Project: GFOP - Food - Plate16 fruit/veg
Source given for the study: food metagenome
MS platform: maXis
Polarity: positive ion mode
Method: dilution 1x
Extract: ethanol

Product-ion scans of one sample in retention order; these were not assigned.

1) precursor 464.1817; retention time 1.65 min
strong (>30%): 265.1435 305.1368
medium (5-30%): 175.0748 187.1145 201.1280 203.1068 229.1235 247.1328 266.1483 287.1266 306.1383 339.1092
weak (<5%): 135.0800 145.1003 161.0965 173.1317 175.1131 193.0864 199.1102 211.1112 217.1224 321.1003

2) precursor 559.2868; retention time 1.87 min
strong (>30%): 177.0546 265.1548
medium (5-30%): 178.0584 248.1285 266.1592
weak (<5%): 115.0864 145.0288 177.0102 179.0631 228.0857 231.1112 249.1355 267.1609

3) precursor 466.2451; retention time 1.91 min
strong (>30%): 466.2455
medium (5-30%): 177.0542 248.1302 259.0608 286.1777 288.2003 304.1917 305.1922 306.2049 307.2130 317.1224
weak (<5%): 247.0851 307.1778

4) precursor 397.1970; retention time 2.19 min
strong (>30%): 145.0284 177.0548
medium (5-30%): 93.0701 109.0654 137.0591 175.1107 178.0580 179.1082 191.1057 193.1212 203.1073 221.1189 229.0734 239.1279 343.1658
weak (<5%): 135.1170 147.1157 149.0603 150.0909 167.1189 181.1240 248.1337

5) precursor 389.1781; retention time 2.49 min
strong (>30%): 389.1788
medium (5-30%): 145.0277 177.0559 207.0639 387.1668
weak (<5%): 147.0423 157.1041 175.0368 178.0608 225.1101 343.1367 387.1349

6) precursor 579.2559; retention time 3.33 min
strong (>30%): 153.0546 177.0546 265.1545
medium (5-30%): 145.0276 169.1232 178.0584 248.1273 266.1583
weak (<5%): 127.0388 154.0539 161.1293 217.1607 219.1746 228.0835 231.1042 247.0991 314.2111 316.2289 325.0747 536.2821 576.2969 577.2101

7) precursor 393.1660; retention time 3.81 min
strong (>30%): 189.0540 243.1017
medium (5-30%): 87.0548 131.0499 133.0597 159.0444 173.0588 187.0394 190.0568 201.0533 203.0686 244.1048 261.1154
weak (<5%): 116.0332 127.0394 133.0985 145.0498 159.1167 161.0612 175.0409 177.0550 228.0865

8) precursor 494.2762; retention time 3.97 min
strong (>30%): 329.1019 332.2215 494.2776
medium (5-30%): 233.1546 286.2188 299.0559 330.1058 331.0857 333.2242 343.0808 373.0918 457.1111
weak (<5%): 145.0477 173.0983 177.1245 300.0583 314.0770 314.2168 334.2283 344.0900 374.0953 397.0932

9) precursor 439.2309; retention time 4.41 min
strong (>30%): 189.0547 203.1797 439.2318
medium (5-30%): 105.0343 127.0377 133.0996 144.1048 163.1473 177.0561 190.0567 204.1837 205.0490 221.1891 243.1018 244.1058 261.1130 397.1855 423.2346 437.2144
weak (<5%): 123.1158 139.1136 317.0920

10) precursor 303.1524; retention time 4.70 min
strong (>30%): 294.1473 303.1523
medium (5-30%): 189.0560 250.1041 256.1028 265.1068 288.1474
weak (<5%): 177.0795 186.0834 191.0727 197.0754 198.0660 207.0710 212.0996 218.1015 220.0973 240.1282 243.1035 274.1508 280.1504 285.1386 289.1547

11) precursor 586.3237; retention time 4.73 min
strong (>30%): 303.1524 586.3243
medium (5-30%): 177.0541 207.0655 242.1135 294.1482 304.1535 327.2028 355.1988 454.2676 561.3366 567.3501 571.3218 575.2858 577.3167 577.8199
weak (<5%): 189.0544 426.2721 539.3571 559.3250 562.3383 572.3263

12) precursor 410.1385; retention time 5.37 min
strong (>30%): 280.0859 289.0906
medium (5-30%): 177.0493 189.0545 237.0598 254.0705 255.0611 263.0751 281.0882 290.0931 335.0805
weak (<5%): 172.0521 186.0546 228.0549 246.0555 260.0537 262.0675 265.0639 268.0664 269.0712 271.0805 317.0705

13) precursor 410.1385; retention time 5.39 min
strong (>30%): 280.0860 289.0906
medium (5-30%): 177.0492 189.0547 237.0597 254.0709 255.0606 263.0752 281.0884 290.0918 335.0810
weak (<5%): 172.0524 228.0545 246.0546 260.0549 264.0764 265.0644 268.0669 269.0735 274.0675 282.0822 317.0713

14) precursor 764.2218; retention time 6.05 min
strong (>30%): 395.1105
medium (5-30%): 365.0634 380.0868 386.0841 396.1138 563.1385 578.1618 578.6639 579.1646
weak (<5%): 366.0670 371.0606 377.0799 379.0740 381.0898 394.0977 397.1152 401.1073 563.6409 564.1402 570.6506 571.1516 579.6666

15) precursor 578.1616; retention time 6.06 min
strong (>30%): 371.0608 379.0739 386.0835
medium (5-30%): 362.0610 372.0635 377.0799 380.0688 387.0851 394.0972 395.0869 401.1072 548.1160 548.6190 563.1385 563.6398 578.1627
weak (<5%): 363.0632 370.0712 381.0703 564.1430 570.6543 571.1553

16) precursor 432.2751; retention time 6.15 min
strong (>30%): 154.0495 228.0868 432.2747
medium (5-30%): 180.0665 210.0758 229.0903
weak (<5%): 126.0551 138.0540 138.0909 155.0530 164.0702 166.0856 182.0813 184.0954 188.0553 192.0651 211.0785 372.2544 373.2552 403.1046

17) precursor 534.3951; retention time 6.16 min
strong (>30%): 316.2270 534.3953
medium (5-30%): 163.0385 283.0941 317.2295
weak (<5%): 189.0530 203.0331 214.1591 247.1575 261.1140 284.0982 301.1082 314.2112 318.2392 531.1997 532.2043 532.3293

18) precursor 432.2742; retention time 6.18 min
strong (>30%): 154.0494 228.0865 432.2751
medium (5-30%): 210.0766 229.0894
weak (<5%): 138.0562 138.0898 145.1004 155.0534 164.0697 166.0876 173.1332 180.0650 182.0838 184.0898 189.0551 203.0348 228.0353 230.0929 257.2268 403.1026 418.1164

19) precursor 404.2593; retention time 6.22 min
strong (>30%): 347.0771 357.0599 375.0715
medium (5-30%): 268.1342 269.1370 280.0877 332.0527 348.0798 358.0645 372.0857 373.0904 374.0953 376.0735 389.0845 390.0948 404.2602
weak (<5%): 165.0537 182.0975 263.0750 289.0905 318.2209 329.0639

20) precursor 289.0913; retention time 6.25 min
strong (>30%): 131.0489 177.0489 189.0551 237.0607 254.0703 263.0750 280.0861
medium (5-30%): 129.0218 147.0326 151.0329 159.0420 160.0388 165.0433 168.0440 172.0519 186.0545 190.0579 191.0699 228.0561 255.0580 271.0795 289.0899

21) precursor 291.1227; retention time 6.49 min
strong (>30%): 161.0595 189.0547 219.0649
medium (5-30%): 131.0476 132.0509 133.0627 159.0401 190.0587 191.0645 220.0707 227.0212 241.0367 245.1173 250.0417 289.0892
weak (<5%): 177.0491 205.0504 218.0160 232.0345

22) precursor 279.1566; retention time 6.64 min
strong (>30%): 131.0490 189.0548
medium (5-30%): 95.0844 132.0503 133.0666 137.0961 159.0431 161.0609 173.0698 174.0784 183.0841 186.0797 187.0897 190.0568 201.0565 215.1176 219.1743 224.1226 227.1190 236.1243 247.1538 256.1574

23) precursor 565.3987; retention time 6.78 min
strong (>30%): 356.2369 356.7389
medium (5-30%): 189.0543 265.1638 314.1899 321.7012 357.2401 365.2420 365.7434 456.3155 456.8166
weak (<5%): 243.1010 256.1586 261.1121 314.6924 315.1949 322.2039 347.2348 357.7410 358.2336 366.2456 367.7432

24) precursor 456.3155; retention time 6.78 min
strong (>30%): 241.1561 314.1902 356.2370 356.7390
medium (5-30%): 242.1586 256.1590 259.1664 265.1632 314.6907 315.1954 321.7029 322.2041 323.1963 357.2394 365.2426 365.7415 443.2443
weak (<5%): 219.1751 223.1163 334.7075 347.2333 366.2440

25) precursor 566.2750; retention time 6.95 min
strong (>30%): 189.0547 243.1010 261.1132
medium (5-30%): 187.0376 190.0572 201.0542 219.0637 244.1032 262.1139 289.0904
weak (<5%): 173.0581 175.0368 207.1397 231.1036 245.1077 256.0348 279.1214 280.0866 291.1215 356.2344 356.7401 365.2429

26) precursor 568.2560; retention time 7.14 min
strong (>30%): 189.0543 219.0651 243.1016 261.1125
medium (5-30%): 190.0578 220.0687 244.1046 262.1150 273.1123 291.1224
weak (<5%): 131.0489 181.1588 187.0391 201.0556 203.0712 245.1155 274.1150 279.1213 283.0980 313.1042 336.1121 521.2156

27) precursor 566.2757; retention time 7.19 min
strong (>30%): 189.0547 243.1015 261.1122
medium (5-30%): 190.0585 244.1049 262.1158
weak (<5%): 131.0480 159.0434 175.0372 177.0547 187.0382 191.0600 201.0547 203.0683 217.0863 279.1228 280.1258 521.2156

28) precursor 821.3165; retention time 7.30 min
strong (>30%): 561.2108 821.3141
medium (5-30%): 261.1125 283.0943 301.1040 562.2131
weak (<5%): 153.1283 189.0551 190.0571 243.1018 244.1052 262.1137 263.1181 279.1232 284.1013 289.0898 302.1123 543.1949 544.2006 563.2165

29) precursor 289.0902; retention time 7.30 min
strong (>30%): 161.0591 219.0648
medium (5-30%): 131.0498 162.0633 189.0537 202.0578 220.0697 243.0658 273.1156
weak (<5%): 118.0422 133.0695 177.0479 203.0678

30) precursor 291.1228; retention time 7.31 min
strong (>30%): 161.0603 219.0656
medium (5-30%): 133.0645 162.0618 189.0556 207.0645 220.0668
weak (<5%): 204.0399

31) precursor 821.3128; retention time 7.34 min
strong (>30%): 821.3130
medium (5-30%): 261.1122 283.0945 543.1987 561.2090 562.2123
weak (<5%): 189.0543 190.0566 243.1023 244.1066 262.1150 263.1173 284.0962 301.1046 302.1059 544.2043 563.2141

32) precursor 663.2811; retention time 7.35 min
strong (>30%): 219.0653
medium (5-30%): 135.1140 153.1252 163.0376 203.0340 220.0674 221.0702 243.1035 261.1162 273.1163 291.1238 333.0406 336.1120 345.1185 622.0271 623.0331
weak (<5%): 81.0708

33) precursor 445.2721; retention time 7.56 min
strong (>30%): 155.0102 183.0408 189.0555 261.1114
medium (5-30%): 98.9843 107.0847 121.1040 162.0447 190.0604 221.1580 243.1005
weak (<5%): 149.0631

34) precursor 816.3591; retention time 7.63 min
strong (>30%): 189.0540 243.1018 261.1122
medium (5-30%): 190.0569 244.1051 262.1152 279.1214 283.0941 301.1050 503.2063 521.2187 522.2242 543.1998 561.2103 813.3831
weak (<5%): 205.0478 259.0960 504.2088 544.2041 562.2147 753.3577 814.3788

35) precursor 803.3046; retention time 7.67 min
strong (>30%): 803.3029
medium (5-30%): 189.0546 243.1013 244.1041 261.1121 262.1163 283.0941 543.1987 544.2036
weak (<5%): 190.0582 201.0554 212.0451 242.0546 245.1072 263.1177 279.1236 284.0992 355.1530 545.2013 561.2141

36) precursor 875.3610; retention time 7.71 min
strong (>30%): 875.3615
medium (5-30%): 241.0472 261.1119 713.3297
weak (<5%): 153.1285 163.0392 189.0547 212.0439 219.0649 243.1014 244.1056 262.1160 267.0979 283.0969 284.1008 291.1223 371.1505 543.1982 559.1934 561.2092 714.3337 715.3432

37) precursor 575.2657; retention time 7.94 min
strong (>30%): 153.1267 163.0385 189.0545 243.1012 261.1122
medium (5-30%): 135.1159 190.0576 244.1042 262.1167
weak (<5%): 93.0702 107.0862 131.0474 136.1205 154.1296 164.0425 175.0387 177.0565 187.0405 201.0558 217.0890 279.1223 315.1570

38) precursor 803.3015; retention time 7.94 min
strong (>30%): 543.1990 803.3028
medium (5-30%): 189.0544 243.1020 244.1052 261.1110 283.0936 544.2026
weak (<5%): 187.0380 190.0580 201.0531 245.1076 262.1154 263.1167 284.0996 429.1180 465.0981 504.2105 505.2171 545.2037 546.2148

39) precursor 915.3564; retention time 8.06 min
strong (>30%): 744.2175 915.3565
medium (5-30%): 189.0538 261.1125 262.1155 283.0937 472.1491 501.1530 543.1986 544.2020 559.1927 714.3379 715.3409 745.2225 746.2203
weak (<5%): 243.1024 284.0990 355.1512 473.1527 484.1116 527.2036 655.2526

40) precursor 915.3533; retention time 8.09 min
strong (>30%): 543.1995 915.3552
medium (5-30%): 203.0338 261.1116 262.1164 283.0943 453.2251 454.2317 472.1487 544.2007 655.2529 714.3370 715.3428 744.2172 745.2243
weak (<5%): 153.1275 242.0548 243.1022 258.0509 484.1133 485.1214 713.3259

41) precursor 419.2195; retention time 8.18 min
strong (>30%): 283.0941 419.2202
medium (5-30%): 147.1183 189.0537 284.0972 389.0901
weak (<5%): 89.0585 133.1032 145.0959 183.0374 243.0394 260.0489 350.0297

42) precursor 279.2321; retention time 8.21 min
strong (>30%): 131.0486 189.0547
medium (5-30%): 95.0868 132.0494 159.0430 175.0408 190.0563 243.1008
weak (<5%): 93.0692 109.1018 173.0641 201.0537 261.1110

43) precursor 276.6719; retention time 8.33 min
strong (>30%): 131.0490 189.0540
medium (5-30%): 103.0524 153.0224 159.0440 190.0579 265.1631
weak (<5%): 115.0463 121.1010 132.0540 162.0662 219.0600 241.0750 243.0990 261.1103 269.1077

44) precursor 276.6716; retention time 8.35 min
strong (>30%): 131.0487 189.0543
medium (5-30%): 159.0428 187.0393 190.0585 243.1019
weak (<5%): 177.0549 201.0571

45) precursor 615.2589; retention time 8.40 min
strong (>30%): 153.1272 189.0541 203.0338 261.1127
medium (5-30%): 135.1157 190.0594 204.0395 215.0355 243.1011 262.1153 613.4080
weak (<5%): 107.0837 133.1010 154.1298 159.0450 177.0531 189.0117 244.1069 283.0992 414.2440 493.3839 558.0178

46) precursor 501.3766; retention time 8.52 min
strong (>30%): 501.3763
medium (5-30%): 287.0780 499.3776
weak (<5%): 133.1038 219.0606 219.1721 220.1791 288.0823 305.1586 459.3291 461.3363 463.3558 499.2923

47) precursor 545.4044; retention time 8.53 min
strong (>30%): 283.0944 545.4014
medium (5-30%): 284.0957
weak (<5%): 189.0517

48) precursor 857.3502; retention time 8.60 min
strong (>30%): 543.1993 857.3504
medium (5-30%): 283.0939 515.2056 544.2028 695.3192
weak (<5%): 189.0538 219.1754 243.1014 244.1055 261.1119 262.1147 266.0921 284.0950 507.2702 516.2053 545.2048 597.2468 598.2520 628.2654 696.3214 697.3281

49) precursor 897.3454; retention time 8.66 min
strong (>30%): 897.3443
medium (5-30%): 203.0345 212.0447 243.1004 244.1042 266.0909 283.0942 435.2137 436.2218 459.3218 460.3266 461.3391 463.3546 472.1475 484.1116 485.1196 637.2426 696.3294
weak (<5%): 153.1268 261.1120 464.3620 697.3282

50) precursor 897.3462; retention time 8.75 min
strong (>30%): 515.2047 543.1995 696.3270 897.3458
medium (5-30%): 243.1013 261.1126 267.0984 283.0954 507.2733 516.2086 544.2028 628.2664 695.3196 697.3311
weak (<5%): 189.0550 244.1045 262.1182 266.0903 395.1812 472.1469 545.2073 698.3335

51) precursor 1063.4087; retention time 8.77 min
strong (>30%): 1063.4086
medium (5-30%): 189.0544 243.1009 244.1069 261.1120 262.1176 283.0958 517.2197 543.2021 544.2000
weak (<5%): 190.0606 245.1103 279.1244 481.1965 521.2157 522.2213 525.1873 545.2041 561.2096 637.2460 803.3038 1042.4271

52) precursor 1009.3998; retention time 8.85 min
strong (>30%): 454.2344 1009.3969
medium (5-30%): 203.0338 212.0450 242.0569 283.0945 453.2241 455.2357 655.2501 808.3795 809.3838
weak (<5%): 153.1274 204.0383 241.0481 261.1126 284.1013 337.1438 395.1848 578.1475 656.2527 807.3718 810.3959

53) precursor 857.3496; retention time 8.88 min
strong (>30%): 857.3501
medium (5-30%): 261.1118 283.0950 435.2171 597.2482 598.2491
weak (<5%): 153.1265 154.1296 189.0520 219.1753 257.1153 262.1146 284.1021 301.1058 515.1980 543.1929 544.1968 579.2361 580.2437 599.2515 695.3231 696.3175

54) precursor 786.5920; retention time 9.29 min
strong (>30%): 184.0733 786.5831
medium (5-30%): 185.0755 526.3314
weak (<5%): 139.0399 186.0787 268.0968 283.1003 310.1476 322.1422 335.2576 390.2076 391.2100 527.3373 529.3378 582.3980 583.3788

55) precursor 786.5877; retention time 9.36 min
strong (>30%): 184.0729 786.5854
medium (5-30%): 185.0768 526.3335
weak (<5%): 268.0978 269.1044 322.1466 390.2079 458.2702 522.3672 527.3374 528.3494 582.3937 583.3997

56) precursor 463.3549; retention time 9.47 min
strong (>30%): 461.3403 463.3553

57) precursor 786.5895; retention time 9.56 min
strong (>30%): 184.0732 786.5847
medium (5-30%): 185.0757 526.3290 527.3350
weak (<5%): 227.1979 268.0950 270.1065 322.1446 390.2115 458.2643 522.3432 528.3375 582.3954 734.5190

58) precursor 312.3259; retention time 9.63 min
strong (>30%): 312.3264
medium (5-30%): 131.0479 189.0556
weak (<5%): 60.0475

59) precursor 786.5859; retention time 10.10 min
strong (>30%): 184.0735 786.5806
medium (5-30%): 526.3336 527.3348
weak (<5%): 117.0916 124.9979 175.1326 185.0775 268.0964 270.1098 322.1424 334.1457 336.1557 390.2067 391.2132 447.2890 528.3456 582.3988 594.3990 603.5370 605.5532 650.4630

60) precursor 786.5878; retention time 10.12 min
strong (>30%): 184.0732 786.5807
medium (5-30%): 526.3334 527.3371
weak (<5%): 117.0889 157.1013 185.0774 186.1234 268.0950 270.1111 277.1783 335.2607 390.2105 402.2042 447.2927 458.2650 528.3387 563.3725 603.5380 611.4323 621.4225 737.4946

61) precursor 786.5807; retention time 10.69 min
strong (>30%): 786.5820
medium (5-30%): 184.0740 526.3333 527.3373 603.5376
weak (<5%): 268.0969 270.1118 283.0995 308.1274 322.1432 390.2053 402.2127 457.2710 458.2683 528.3441 577.5168 582.3945 583.4058 594.3970 604.5298 650.4502 651.4651

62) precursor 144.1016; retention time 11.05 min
strong (>30%): 144.1017
medium (5-30%): 62.9296 84.0800 102.0543 121.9661 123.9648
weak (<5%): 131.9617

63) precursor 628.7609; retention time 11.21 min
strong (>30%): 628.7599
medium (5-30%): 380.2470 389.2486 438.2870 447.2903 621.4158
weak (<5%): 342.2212 409.7731 467.2994 467.8100 503.3274 505.3217 506.3377 525.3583
